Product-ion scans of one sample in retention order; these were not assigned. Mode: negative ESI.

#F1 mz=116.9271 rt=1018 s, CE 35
> 116.9271|100
> 99.9243|18
> 95.9840|1
> 86.9019|1
> 73.0282|9
> 72.9684|2
> 60.9917|9
> 55.9217|1

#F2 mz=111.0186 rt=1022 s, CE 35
> 111.0186|100
> 51.0803|12

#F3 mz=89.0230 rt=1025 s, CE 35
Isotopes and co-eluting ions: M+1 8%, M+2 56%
> 89.0229|100
> 59.4226|3

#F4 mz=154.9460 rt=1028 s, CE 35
> 154.9458|100
> 136.9476|1
> 136.9363|1
> 76.9684|1

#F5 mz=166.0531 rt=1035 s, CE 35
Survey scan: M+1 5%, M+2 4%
> 166.0530|100
> 80.9638|3
> 79.9559|35

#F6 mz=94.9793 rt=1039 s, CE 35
> 94.9792|58
> 76.9686|100

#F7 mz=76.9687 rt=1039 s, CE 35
> 76.9686|100
> 59.9659|1
> 58.9705|1

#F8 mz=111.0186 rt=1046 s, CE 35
> 111.0182|100
> 57.9054|22

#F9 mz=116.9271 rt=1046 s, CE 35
> 116.9271|100
> 99.9244|21
> 80.0978|1
> 80.0920|1
> 76.9685|1
> 73.0280|11
> 72.9685|2
> 60.9916|4

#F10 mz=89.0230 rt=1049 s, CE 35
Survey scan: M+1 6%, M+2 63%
> 89.0230|100
> 79.3518|4
> 52.9229|3
> 50.3714|3

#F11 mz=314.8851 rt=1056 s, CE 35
> 314.8849|100
> 296.8745|91
> 274.8922|7
> 92.6332|3
> 91.2481|3
> 91.1839|3
> 80.1396|3
> 75.2989|3
> 53.3663|2

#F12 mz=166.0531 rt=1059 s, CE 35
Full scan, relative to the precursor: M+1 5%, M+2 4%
> 166.0530|100
> 80.9637|3
> 79.9559|35

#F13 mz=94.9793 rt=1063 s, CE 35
> 94.9792|58
> 76.9686|100
> 58.9705|1

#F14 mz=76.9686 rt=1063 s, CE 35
> 76.9686|100
> 59.9658|1
> 58.9704|1

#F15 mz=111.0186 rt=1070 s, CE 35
> 111.0185|100
> 108.1089|24
> 63.0661|16
> 59.0651|19

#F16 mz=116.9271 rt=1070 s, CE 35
> 116.9271|100
> 99.9244|19
> 95.9842|2
> 73.0281|11
> 72.9685|1
> 60.9917|4

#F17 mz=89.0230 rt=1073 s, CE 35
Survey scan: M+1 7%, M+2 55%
> 89.0230|100
> 84.3232|4
> 79.3739|4
> 77.1211|3
> 71.0124|5
> 68.3899|3
> 68.2288|4
> 66.6562|3
> 65.2161|3

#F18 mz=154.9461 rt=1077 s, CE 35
> 154.9459|100
> 141.9141|1
> 136.9476|1
> 136.9354|1
> 76.9686|1

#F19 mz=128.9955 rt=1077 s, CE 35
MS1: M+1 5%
> 128.9955|100
> 111.0434|5
> 85.0277|7
> 83.0485|3
> 71.0724|3
> 68.9943|59
> 58.9925|79

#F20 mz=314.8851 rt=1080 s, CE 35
> 314.8849|100
> 296.8741|89
> 296.8401|6
> 274.8926|12
> 236.8175|3
> 164.9171|3
> 144.9733|3
> 120.9654|2
> 71.9332|2
> 67.0412|2

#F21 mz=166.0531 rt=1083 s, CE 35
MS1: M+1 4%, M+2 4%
> 166.0530|100
> 80.9637|3
> 79.9559|36

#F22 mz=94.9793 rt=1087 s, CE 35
> 94.9793|60
> 76.9686|100

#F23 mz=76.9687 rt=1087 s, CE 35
> 76.9686|100
> 59.9659|1
> 58.9706|1

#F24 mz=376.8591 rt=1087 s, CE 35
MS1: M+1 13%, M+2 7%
> 376.8600|100
> 354.8789|11
> 336.8661|47
> 166.0539|15
> 155.0770|10
> 52.0048|7

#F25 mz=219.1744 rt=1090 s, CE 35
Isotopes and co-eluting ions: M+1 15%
> 219.1745|100
> 59.9686|1

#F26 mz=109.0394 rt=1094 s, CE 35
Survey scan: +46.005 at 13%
> 76.3740|76
> 72.5237|79
> 62.8634|100
> 61.8382|69
> 61.0938|73
> 58.2160|95
> 56.0445|76

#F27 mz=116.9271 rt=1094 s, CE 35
> 116.9271|100
> 99.9244|19
> 73.0279|10
> 71.0487|1
> 60.9917|4
> 56.9182|1

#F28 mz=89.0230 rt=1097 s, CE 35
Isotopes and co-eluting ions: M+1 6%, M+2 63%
> 89.0229|100
> 73.0099|6
> 71.0124|4

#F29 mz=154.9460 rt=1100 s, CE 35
> 154.9459|100
> 136.9477|2
> 117.8376|1
> 76.9685|1

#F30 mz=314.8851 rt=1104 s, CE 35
> 314.8849|97
> 296.8742|100
> 274.8917|11
> 244.0441|2

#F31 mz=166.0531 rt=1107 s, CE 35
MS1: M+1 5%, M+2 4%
> 166.0530|100
> 80.9637|3
> 79.9559|34

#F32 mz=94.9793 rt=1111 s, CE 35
> 94.9793|59
> 76.9686|100
> 58.9705|1

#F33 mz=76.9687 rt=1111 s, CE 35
> 76.9686|100
> 59.9658|1
> 58.9704|1

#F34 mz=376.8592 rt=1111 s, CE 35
> 376.8591|100
> 372.0829|10
> 358.8493|17
> 336.8681|27
> 166.0535|18
> 91.9049|8
> 69.8977|8

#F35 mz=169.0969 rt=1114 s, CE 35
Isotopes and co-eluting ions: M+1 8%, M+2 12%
> 169.0971|100
> 125.0955|11
> 95.0483|4
> 71.0123|6

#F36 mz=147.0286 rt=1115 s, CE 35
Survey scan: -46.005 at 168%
> 147.0283|100
> 139.2481|53
> 131.7955|44
> 87.0076|70
> 85.4154|40
> 84.1310|39
> 83.6384|43
> 83.3683|44
> 79.7097|39
> 79.3132|50
> 75.7170|39
> 65.0131|48

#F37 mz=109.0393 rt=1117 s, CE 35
> 90.9669|96
> 84.4136|100
> 82.6755|84
> 78.7893|100
> 62.5536|86

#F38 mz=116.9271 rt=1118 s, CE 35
> 116.9271|100
> 99.9243|21
> 76.9683|1
> 73.0281|8
> 72.9683|1
> 60.9917|4
> 56.9866|1

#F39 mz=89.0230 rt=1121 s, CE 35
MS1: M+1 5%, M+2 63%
> 89.0230|100
> 73.0096|5
> 71.0121|4

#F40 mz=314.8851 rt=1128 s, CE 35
> 314.8849|100
> 296.8742|95
> 274.8929|11
> 215.9070|2
> 189.9451|2
> 174.8603|2
> 153.1916|2
> 125.0593|2
> 51.0492|2
> 50.9534|2

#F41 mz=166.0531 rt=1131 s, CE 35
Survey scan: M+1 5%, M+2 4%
> 166.0530|100
> 80.9637|3
> 79.9559|36

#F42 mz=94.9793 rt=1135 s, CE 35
> 94.9793|58
> 76.9686|100
> 58.9705|2

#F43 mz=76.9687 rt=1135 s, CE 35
> 76.9686|100
> 59.9658|1
> 58.9705|1

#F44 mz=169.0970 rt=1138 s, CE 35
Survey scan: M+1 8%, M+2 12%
> 169.0972|100
> 158.8546|4
> 140.0699|5
> 138.8475|3
> 125.0961|9
> 114.9575|4
> 71.0125|10
> 68.0128|4
> 53.9205|3

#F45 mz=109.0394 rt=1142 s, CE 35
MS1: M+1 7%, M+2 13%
> 83.0489|100
> 73.7591|75

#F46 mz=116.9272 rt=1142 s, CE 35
> 116.9271|100
> 99.9244|24
> 94.0211|1
> 80.1042|1
> 73.0281|5
> 60.9917|2

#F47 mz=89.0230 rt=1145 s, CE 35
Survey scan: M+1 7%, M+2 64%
> 89.0230|100
> 73.0099|4
> 71.0122|4
> 54.9864|3
> 50.0475|3

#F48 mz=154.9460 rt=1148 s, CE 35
> 154.9459|100
> 136.9478|2
> 136.9369|1
> 76.9684|1

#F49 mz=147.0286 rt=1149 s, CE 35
> 147.0274|100
> 87.0074|51
> 85.0279|65
> 74.9030|47

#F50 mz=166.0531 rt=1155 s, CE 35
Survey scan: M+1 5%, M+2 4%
> 166.0530|100
> 80.9637|3
> 79.9559|34

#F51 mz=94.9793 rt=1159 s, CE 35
> 94.9792|56
> 76.9686|100
> 58.9705|2

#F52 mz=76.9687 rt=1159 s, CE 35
> 76.9686|100
> 59.9658|1
> 58.9705|1

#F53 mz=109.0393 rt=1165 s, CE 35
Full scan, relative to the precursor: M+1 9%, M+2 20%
> 89.5316|91
> 81.0332|89
> 74.6251|97
> 70.5298|100
> 52.2907|81

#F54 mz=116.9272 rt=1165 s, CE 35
> 116.9271|100
> 99.9244|19
> 73.0282|3
> 60.9918|1

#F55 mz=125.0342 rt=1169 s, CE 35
> 125.0343|100
> 109.8517|25

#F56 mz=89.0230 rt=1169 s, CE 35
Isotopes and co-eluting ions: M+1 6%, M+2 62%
> 89.0230|100
> 85.3383|5
> 71.0123|6
> 70.7394|4
> 68.7275|4
> 64.8437|4
> 57.5000|4

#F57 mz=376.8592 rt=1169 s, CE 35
> 376.8571|100
> 354.8741|14
> 336.8661|38
> 295.8268|15
> 166.0530|23

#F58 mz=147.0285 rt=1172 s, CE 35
> 147.0275|100
> 129.0182|62
> 87.0074|51
> 71.9441|71
> 69.9599|46

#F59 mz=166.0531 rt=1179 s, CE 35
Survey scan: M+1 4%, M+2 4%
> 166.0530|100
> 80.9637|3
> 79.9559|35

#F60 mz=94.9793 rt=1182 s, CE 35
> 94.9793|59
> 76.9686|100
> 58.9705|1

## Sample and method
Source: Mus musculus
Acquired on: Thermo Q Exactive Orbitrap
Genotype: wild type
Material: placenta
Method: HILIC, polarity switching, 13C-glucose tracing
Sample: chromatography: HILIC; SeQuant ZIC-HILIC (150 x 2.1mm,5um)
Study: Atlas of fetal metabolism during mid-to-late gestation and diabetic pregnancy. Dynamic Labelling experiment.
